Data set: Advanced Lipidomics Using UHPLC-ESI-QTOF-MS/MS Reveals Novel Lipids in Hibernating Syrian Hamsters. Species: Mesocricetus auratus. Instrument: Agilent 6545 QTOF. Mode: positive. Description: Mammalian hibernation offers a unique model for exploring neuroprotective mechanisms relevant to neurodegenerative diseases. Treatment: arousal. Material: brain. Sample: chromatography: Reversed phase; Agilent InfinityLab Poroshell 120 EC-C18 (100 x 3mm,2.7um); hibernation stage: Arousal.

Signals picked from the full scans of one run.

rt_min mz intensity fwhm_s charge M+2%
12.49 923.800 7.4e2 12 - -
12.50 672.627 2.9e3 4 - -
12.50 849.678 2.6e3 5 - -
12.50 657.580 2.4e3 7 1 -
12.50 631.563 1.7e3 5 - -
12.50 740.721 1.5e3 5 - -
12.50 653.628 1.3e3 10 - -
12.50 712.683 1.3e3 8 - -
12.50 682.673 1.1e3 15 - -
12.50 693.651 8.4e2 8 - -
12.52 650.644 3.0e3 4 - -
12.52 852.748 2.4e3 28 1 -
12.52 771.641 2.3e3 6 1 -
12.52 823.664 2.1e3 3 - -
12.52 684.614 2.0e3 8 1 -
12.52 384.363 1.8e3 58 - -
12.52 811.711 1.2e3 23 - -
12.52 800.655 1.2e3 7 - -
12.52 854.732 1.1e3 16 - -
12.52 801.662 1.0e3 12 - -
12.52 947.801 8.9e2 5 - -
12.52 167.964 8.5e2 66 - -
12.52 336.311 7.3e2 9 - -
12.54 1092.867 5.4e3 5 1 37
12.54 725.642 3.4e3 13 1 -
12.54 1034.814 3.3e3 7 1 38
12.54 1109.374 2.1e3 6 1 97
12.54 1070.347 1.5e3 4 - -
12.54 628.590 1.3e3 4 - -
12.54 1068.347 1.3e3 6 - -
12.54 369.350 1.2e3 17 - -
12.54 633.543 9.8e2 5 - -
12.54 439.414 9.2e2 5 - -
12.54 580.577 8.0e2 15 - -
12.55 739.636 5.2e3 5 1 -
12.55 732.617 5.2e3 5 1 -
12.55 830.698 2.7e3 10 1 -
12.55 856.710 2.5e3 11 1 -
12.55 753.547 2.0e3 5 - -
12.55 867.763 1.6e3 27 - -
12.55 703.562 1.4e3 5 - -
12.55 670.617 1.3e3 8 - -
12.55 1451.990 8.5e2 5 - -
12.57 1042.850 4.0e3 5 1 -
12.57 984.799 2.2e3 4 - -
12.57 158.154 9.1e2 326 - -
12.59 1203.334 4.9e3 4 1 64
12.59 1202.332 4.0e3 5 - -
12.59 851.745 3.9e3 28 - -
12.59 1068.868 3.5e3 5 1 -
12.59 1010.816 1.8e3 4 1 -
12.59 751.656 9.8e2 16 - -
12.59 992.940 8.9e2 10 - -
12.59 920.863 8.8e2 12 - -
12.59 921.863 8.6e2 13 - -
12.60 747.640 2.9e3 6 1 26
12.60 898.727 1.8e3 8 1 -
12.60 985.767 1.4e3 15 1 -
12.60 575.502 1.4e3 5 - -
12.60 1077.875 1.0e3 10 - -
12.60 635.644 8.5e2 29 - -
12.60 172.096 7.8e2 7 - -
12.62 737.556 3.5e3 5 1 22
12.62 855.705 2.7e3 13 - -
12.62 800.714 2.2e3 4 - -
12.62 1102.885 1.3e3 5 - -
12.62 894.692 1.1e3 7 - -
12.62 777.670 1.0e3 19 - -
12.64 710.713 2.6e3 5 - -
12.64 930.763 2.1e3 6 1 -
12.64 780.750 1.4e3 4 - -
12.64 846.692 1.4e3 8 - -
12.64 601.520 1.3e3 6 - -
12.64 593.590 1.1e3 19 - -
12.64 803.685 8.2e2 8 - -
12.64 854.748 8.0e2 7 - -
12.65 723.641 3.0e3 8 1 -
12.65 652.644 2.4e3 29 1 -
12.65 1185.392 2.3e3 5 1 33
12.65 866.765 2.1e3 30 - -
12.65 754.738 1.9e3 7 1 -
12.65 1183.393 1.9e3 5 1 -
12.65 839.738 1.1e3 23 - -
12.65 817.700 1.0e3 12 - -
12.65 895.731 9.0e2 12 - -
12.65 649.654 8.2e2 18 - -
12.65 752.720 7.9e2 10 - -
12.65 827.716 7.4e2 9 - -
12.65 461.286 7.1e2 22 - -
12.67 453.430 2.5e3 5 - -
12.67 663.533 1.5e3 6 1 -
12.67 1076.869 1.4e3 19 - -
12.67 696.685 1.3e3 16 1 -
12.67 722.712 1.2e3 6 - -
12.67 1018.819 1.1e3 8 - -
12.67 1142.366 1.1e3 4 1 110
12.67 386.381 7.7e2 89 - -
12.69 683.630 6.5e3 6 1 24
12.69 647.559 2.9e3 7 1 -
12.69 642.604 2.7e3 7 1 -
12.69 740.656 8.2e2 7 - -
12.70 934.879 6.1e3 10 1 28
12.70 865.761 3.3e3 24 - -
12.70 870.722 2.1e3 14 - -
12.70 699.659 1.5e3 6 - -
12.70 657.580 8.0e2 4 - -
12.72 1276.352 4.1e3 5 1 -
12.72 1052.872 3.1e3 5 1 34
12.72 994.820 3.0e3 5 1 -
12.72 1020.833 2.3e3 7 1 -
12.72 1026.857 2.1e3 4 - -
12.72 1078.886 2.1e3 6 1 48
12.72 739.659 9.4e2 19 - -
12.74 880.779 2.7e3 23 1 28
12.74 389.259 9.6e2 254 - -
12.75 741.650 2.3e3 6 1 -
12.75 717.579 1.4e3 5 - -
12.75 727.623 1.0e3 4 - -
12.75 924.014 9.8e2 65 - -
12.75 661.611 7.8e2 7 - -
12.75 649.660 7.4e2 14 - -
12.77 795.628 5.1e3 5 1 -
12.77 817.611 4.2e3 4 - -
12.77 869.720 3.5e3 15 - -
12.77 1013.797 2.6e3 11 1 27
12.77 833.586 1.8e3 4 - -
12.77 100.112 1.3e3 354 - -
12.77 791.687 1.1e3 17 - -
12.77 837.761 1.1e3 10 - -
12.77 430.293 7.6e2 25 - -
12.77 860.638 7.5e2 27 - -
12.79 879.776 3.9e3 26 - -
12.79 1259.411 2.2e3 5 1 47
12.79 1451.990 2.0e3 4 1 -
12.79 1257.411 1.6e3 5 - -
12.79 1430.008 1.5e3 5 - -
12.79 575.502 1.4e3 4 - -
12.79 370.387 8.8e2 311 - -
12.80 721.623 5.0e3 5 1 -
12.80 603.534 2.0e3 6 - -
12.80 740.714 8.9e2 4 - -
12.80 458.324 7.9e2 6 - -
12.82 610.610 1.5e3 7 - -
12.82 601.518 1.4e3 4 - -
12.82 202.217 1.4e3 57 - -
12.82 1478.005 1.3e3 4 - -
12.82 768.755 1.2e3 6 - -
12.82 895.799 1.1e3 16 - -
12.82 1456.024 1.1e3 4 - -
12.82 212.201 7.7e2 13 - -
12.84 665.655 6.3e3 23 - -
12.84 753.672 3.6e3 11 1 17
12.84 697.647 2.1e3 11 1 -
12.84 736.728 1.4e3 6 - -
12.84 661.576 9.0e2 7 - -
12.84 659.593 7.6e2 6 - -
12.84 608.607 7.4e2 20 - -
12.85 1350.370 3.8e3 4 1 -
12.85 712.645 1.8e3 8 1 -
12.85 789.620 8.0e2 26 - -
12.85 117.147 7.3e2 13 - -
12.87 951.755 3.9e3 5 1 29
12.87 383.330 1.4e3 11 - -
12.87 738.661 1.0e3 7 - -
12.89 861.676 1.4e3 15 1 -
12.89 655.633 1.4e3 5 - -
12.89 779.689 1.2e3 23 1 -
12.89 656.622 8.0e2 8 - -
12.90 893.792 1.8e3 26 1 52
12.90 445.380 1.3e3 354 - -
12.90 847.662 8.5e2 10 1 -
12.92 883.735 6.5e3 15 1 23
12.92 805.702 2.3e3 7 1 -
12.92 1331.429 1.5e3 5 1 -
12.92 842.708 1.2e3 17 - -
12.92 843.711 1.1e3 19 - -
12.92 765.678 7.8e2 5 - -
12.94 764.677 9.6e2 10 - -
12.95 858.732 7.7e2 16 - -
12.95 909.752 7.6e2 8 - -
12.97 666.658 3.5e3 21 - -
12.97 738.744 2.4e3 6 1 -
12.97 831.718 1.9e3 10 1 -
12.97 962.910 1.7e3 9 1 -
12.97 1022.852 1.5e3 4 - -
12.97 667.648 1.1e3 37 - -
12.97 703.538 7.3e2 32 - -
12.99 782.770 2.1e3 7 1 -
12.99 481.462 1.9e3 5 - -
12.99 723.639 1.9e3 6 1 -
12.99 724.719 1.5e3 10 1 -
12.99 996.838 1.4e3 4 - -
12.99 607.603 1.2e3 20 - -
12.99 425.399 7.5e2 8 - -
12.99 752.676 7.5e2 14 - -
13.00 711.661 6.5e3 7 1 18
13.00 1424.388 3.0e3 4 1 -
13.00 670.633 2.7e3 8 1 -
13.00 675.590 2.4e3 7 1 -
13.00 767.689 1.7e3 25 - -
13.00 899.756 1.3e3 14 - -
13.00 691.564 1.2e3 7 - -
13.00 1080.901 9.5e2 4 - -
13.00 866.783 8.4e2 24 - -
13.00 716.551 8.2e2 308 - -
13.00 750.742 7.3e2 10 - -
13.00 309.228 7.2e2 131 - -
13.02 679.670 3.2e3 20 1 18
13.02 603.534 2.3e3 5 1 -
13.02 907.807 1.9e3 29 1 -
13.02 1480.021 1.6e3 5 1 -
13.02 876.861 1.4e3 5 1 -
13.02 1458.038 1.2e3 5 1 -
13.02 465.388 1.1e3 58 - -
13.04 793.706 1.8e3 27 - -
13.04 852.772 7.9e2 26 - -
13.05 1041.827 1.3e3 11 1 -
13.05 1405.448 1.1e3 4 1 -
13.07 897.750 6.0e3 15 1 -
13.07 856.724 1.3e3 19 1 -
13.07 178.134 1.1e3 344 - -
13.09 819.718 2.6e3 12 1 -
13.09 778.691 9.8e2 12 - -
13.09 393.008 9.4e2 39 - -
13.10 874.651 7.3e2 40 - -
13.12 681.652 1.0e3 40 - -
13.12 907.842 8.1e2 9 - -
13.14 845.734 1.8e3 12 1 -
13.14 216.959 1.2e3 338 - -
13.15 1539.434 6.0e3 5 1 -
13.15 1499.407 3.1e3 5 1 101
13.15 1498.407 1.9e3 5 - -
13.15 319.284 8.9e2 279 - -
13.15 323.163 8.4e2 231 - -
13.15 753.762 7.4e2 4 - -
13.17 796.785 1.3e3 7 - -
13.19 781.704 5.2e3 14 1 17
13.19 740.676 2.5e3 12 1 -
13.19 725.676 2.2e3 8 - -
13.19 1481.466 1.2e3 4 - -
13.19 761.600 1.2e3 13 1 -
13.19 226.990 1.1e3 62 - -
13.19 764.759 1.0e3 14 - -
13.19 689.605 8.0e2 6 - -
13.19 914.777 7.4e2 7 - -
13.20 1112.903 1.4e3 9 1 -
13.20 684.648 9.1e2 8 - -
13.20 133.086 7.7e2 145 - -
13.22 807.718 4.3e3 10 1 -
13.22 766.691 1.8e3 11 - -
13.22 745.628 9.1e2 18 - -
13.24 875.694 1.2e3 11 - -
13.24 771.646 1.0e3 8 - -
13.25 276.144 2.3e3 387 - -
13.25 877.844 2.0e3 9 1 -
13.25 870.739 1.9e3 14 1 -
13.25 723.640 1.3e3 5 - -
13.25 891.668 1.2e3 15 1 -
13.25 1086.887 1.2e3 13 1 -
13.27 833.733 6.5e3 12 1 -
13.27 792.708 2.5e3 11 - -
13.27 797.662 1.2e3 12 1 -
13.27 813.636 9.9e2 10 1 -
13.29 951.756 1.3e3 4 - -
13.29 452.993 1.0e3 326 - -
13.29 372.324 7.5e2 8 - -
13.30 925.779 5.2e3 15 - -
13.30 695.669 1.4e3 23 - -
13.30 818.722 1.3e3 14 - -
13.30 905.684 7.7e2 18 - -
13.32 1614.453 5.5e3 5 1 -
13.32 859.749 4.2e3 12 1 -
13.32 693.686 3.9e3 20 1 -
13.32 1613.451 3.3e3 5 - -
13.32 937.796 2.3e3 9 1 -
13.32 1573.426 1.6e3 4 1 -
13.32 823.677 7.7e2 9 - -
13.34 652.655 8.6e2 18 - -
13.35 926.784 3.2e3 17 1 -
13.35 766.774 2.6e3 6 1 -
13.35 754.691 2.5e3 15 1 -
13.35 810.801 1.6e3 8 - -
13.35 862.832 1.5e3 4 - -
13.35 775.622 8.6e2 11 - -
13.35 749.642 8.4e2 5 - -
13.35 1032.835 8.2e2 12 1 -
13.37 795.718 5.3e3 13 1 17
13.37 509.494 1.3e3 5 - -
13.37 1005.952 1.1e3 22 1 -
13.37 760.651 7.6e2 10 - -
13.39 698.665 2.3e3 6 1 -
13.39 703.620 2.1e3 6 1 -
13.39 719.594 1.5e3 5 - -
13.39 888.849 1.3e3 5 1 -
13.39 1006.819 8.1e2 8 - -
13.40 780.707 2.0e3 13 - -
13.40 904.891 1.8e3 8 1 -
13.40 885.763 1.6e3 18 1 -
13.40 110.084 1.1e3 68 - -
13.40 935.839 1.1e3 21 - -
13.40 880.799 9.9e2 12 1 -
13.40 785.662 9.6e2 18 1 -
13.40 453.431 9.1e2 4 - -
13.40 685.435 9.0e2 332 - -
13.42 821.734 5.3e3 13 1 -
13.42 707.702 1.8e3 18 1 -
13.42 564.359 1.4e3 369 - -
13.42 226.989 1.1e3 7 - -
13.42 801.636 8.0e2 11 - -
13.44 991.828 1.0e3 11 1 -
13.45 129.109 9.9e2 291 - -
13.45 904.727 7.1e2 7 - -
13.47 847.749 6.2e3 13 1 -
13.47 806.722 2.7e3 13 - -
13.47 811.679 1.1e3 15 1 -
13.47 827.653 9.5e2 14 1 -
13.47 936.842 8.2e2 34 - -
13.49 873.765 3.0e3 15 1 -
13.50 1687.471 2.2e3 5 1 -
13.50 741.654 1.9e3 7 1 -
13.50 899.778 1.6e3 19 1 -
13.50 1647.444 1.1e3 4 1 -
13.50 903.730 1.0e3 21 - -
13.50 832.739 9.8e2 15 - -
13.50 919.699 9.6e2 15 1 -
13.55 725.654 1.7e3 6 1 -
13.55 780.790 1.2e3 8 1 -
13.55 365.106 8.6e2 78 - -
13.55 262.981 7.7e2 20 - -
13.55 318.279 7.4e2 40 - -
13.57 789.636 2.6e3 10 1 -
13.57 773.662 2.4e3 12 1 -
13.57 709.683 1.2e3 16 1 -
13.59 792.791 8.7e2 12 - -
13.60 753.708 2.2e3 6 1 -
13.60 392.990 8.8e2 68 - -
13.60 338.255 8.2e2 153 - -
13.62 466.368 7.4e2 13 - -
13.63 794.723 4.1e3 10 - -
13.63 815.652 1.4e3 10 1 -
13.63 226.990 1.3e3 46 - -
13.63 965.797 1.0e3 6 1 -
13.63 516.419 7.7e2 322 - -
13.63 964.814 7.3e2 4 - -
13.65 905.876 3.2e3 8 1 -
13.65 429.374 2.6e3 9 - -
13.65 898.774 1.8e3 21 - -
13.65 953.813 1.8e3 19 1 -
13.65 799.678 1.4e3 15 1 -
13.65 847.822 9.3e2 10 - -
13.65 872.769 8.3e2 18 - -
13.65 167.964 7.2e2 24 - -
13.67 820.739 4.1e3 12 - -
13.67 913.796 3.1e3 12 1 -
13.67 721.718 2.3e3 22 1 -
13.67 825.694 2.2e3 11 1 -
13.67 841.667 1.7e3 11 1 -
13.67 937.799 1.3e3 5 1 -
13.67 132.139 8.1e2 123 - -
13.67 699.639 8.0e2 8 - -
13.68 118.123 1.2e3 126 - -
13.68 963.870 9.2e2 45 - -
13.68 851.711 7.8e2 14 - -
13.70 887.780 5.7e3 12 1 -
13.70 846.754 1.9e3 11 - -
13.70 867.684 8.3e2 11 1 -
13.70 848.828 7.6e2 5 - -
13.70 453.166 7.2e2 115 - -
13.72 435.379 1.8e3 364 - -
13.72 196.181 1.1e3 343 - -
13.72 878.825 8.6e2 11 1 -
13.72 758.987 7.6e2 265 - -
13.77 794.806 1.7e3 12 1 -
13.77 723.699 1.5e3 23 1 -
13.77 890.864 1.4e3 5 1 -
13.77 128.126 1.3e3 5 - -
13.77 465.332 7.5e2 58 - -
13.78 787.678 2.7e3 12 1 -
13.78 803.652 2.4e3 13 1 -
13.78 838.832 8.0e2 9 - -
13.80 782.723 6.1e3 13 1 18
13.80 1113.952 1.0e3 6 1 -
13.82 731.652 2.5e3 5 1 -
13.82 726.697 2.2e3 6 1 -
13.82 537.525 1.7e3 5 - -
13.82 747.626 1.7e3 5 - -
13.82 908.831 1.0e3 13 1 -
13.83 808.739 3.2e3 14 - -
13.83 813.693 1.5e3 15 1 -
13.83 829.668 1.2e3 15 - -
13.83 227.001 9.7e2 10 - -
13.85 326.378 4.3e3 431 - -
13.85 185.014 2.5e3 342 - -
13.85 932.921 1.2e3 12 1 -
13.87 967.828 5.2e3 11 1 23
13.87 834.754 2.4e3 14 - -
13.87 166.159 9.9e2 344 - -
13.87 855.684 9.8e2 14 1 -
13.88 839.710 1.4e3 13 1 -
13.88 926.800 1.1e3 13 - -
